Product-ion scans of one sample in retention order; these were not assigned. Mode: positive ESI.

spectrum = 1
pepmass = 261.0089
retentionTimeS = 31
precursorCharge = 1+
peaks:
[80.9477:448]
[82.9448:153]
[83.0214:30]
[203.0522:1000]
[204.0560:36]

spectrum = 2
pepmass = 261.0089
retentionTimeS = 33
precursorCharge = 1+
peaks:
[80.9477:479]
[82.9446:165]
[83.0217:22]
[203.0522:1000]
[204.0559:50]

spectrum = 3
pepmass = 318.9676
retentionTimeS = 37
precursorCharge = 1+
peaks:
[80.9476:699]
[82.9447:196]
[96.0784:49]
[135.0027:22]
[136.0481:69]
[138.9061:192]
[140.0683:347]
[140.9037:125]
[141.0714:23]
[203.0526:1000]
[204.0567:85]
[205.0589:23]

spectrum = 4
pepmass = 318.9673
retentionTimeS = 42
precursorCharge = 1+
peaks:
[80.9478:610]
[82.9450:163]
[138.9062:183]
[140.0677:73]
[140.9030:84]
[164.9304:25]
[203.0524:1000]
[204.0564:81]

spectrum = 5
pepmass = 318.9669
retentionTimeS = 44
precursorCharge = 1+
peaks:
[80.9478:546]
[82.9449:158]
[138.9058:188]
[140.0681:58]
[140.9034:146]
[203.0523:1000]
[204.0558:65]

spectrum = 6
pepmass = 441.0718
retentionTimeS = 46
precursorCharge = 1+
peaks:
[80.9477:1000]
[82.9450:302]
[164.9300:58]
[203.0515:27]
[222.8877:33]
[225.0343:43]
[258.8185:23]
[261.0111:362]
[262.0135:20]
[263.0087:82]

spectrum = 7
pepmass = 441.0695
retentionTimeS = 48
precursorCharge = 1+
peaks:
[80.9477:1000]
[82.9450:262]
[164.9294:58]
[203.0515:32]
[222.8888:41]
[225.0338:46]
[261.0106:280]
[262.0146:27]
[263.0090:95]

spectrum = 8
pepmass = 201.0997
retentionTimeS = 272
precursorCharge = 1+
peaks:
[55.9342:401]
[56.9420:78]
[67.9342:50]
[71.9292:156]
[72.9368:1000]
[89.9401:56]
[90.9479:117]
[96.9606:377]
[97.9694:82]
[112.9554:50]
[114.9715:382]
[117.9346:503]
[118.9374:47]
[124.9674:359]
[128.9503:399]
[135.9457:108]
[137.9651:69]
[158.9605:144]

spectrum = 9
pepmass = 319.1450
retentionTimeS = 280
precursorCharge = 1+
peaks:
[58.0649:74]
[71.0489:42]
[100.0770:39]
[130.0327:135]
[146.0606:44]
[221.1110:103]
[241.0979:43]
[319.1475:1000]

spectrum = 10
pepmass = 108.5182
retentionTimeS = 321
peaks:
[55.9347:370]
[57.9350:647]
[68.9935:195]
[72.9370:185]
[77.9989:696]
[78.9989:409]
[79.9967:89]
[81.9376:374]
[82.9967:255]
[83.9971:221]
[86.0070:81]
[87.0042:1000]
[88.0046:860]
[93.0023:90]
[96.0089:279]
[97.0101:500]
[97.9999:220]
[99.9479:122]

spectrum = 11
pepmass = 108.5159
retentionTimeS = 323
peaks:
[55.9345:341]
[57.9349:757]
[59.9305:142]
[68.9937:193]
[72.9371:312]
[77.9986:838]
[78.9988:395]
[81.9371:211]
[82.9962:247]
[83.9964:136]
[87.0038:1000]
[88.0047:925]
[89.0019:128]
[93.0027:137]
[96.0087:167]
[97.0085:285]
[98.0006:384]
[99.9480:138]

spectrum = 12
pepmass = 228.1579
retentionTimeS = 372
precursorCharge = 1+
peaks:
[55.9344:205]
[56.9421:281]
[72.9374:311]
[96.9610:72]
[97.9693:66]
[100.9313:112]
[101.9406:123]
[105.9344:67]
[114.9723:115]
[116.9725:74]
[117.9346:79]
[117.9806:82]
[124.9632:113]
[128.9499:150]
[141.9597:71]
[145.9293:1000]
[163.9401:468]
[186.9562:206]

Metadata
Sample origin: Mus musculus
Instrument: impact II
Method: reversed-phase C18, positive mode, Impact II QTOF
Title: Analysis of dietary 13C6 isotope tracing through untargeted metabolomics - Reversephasepositive part
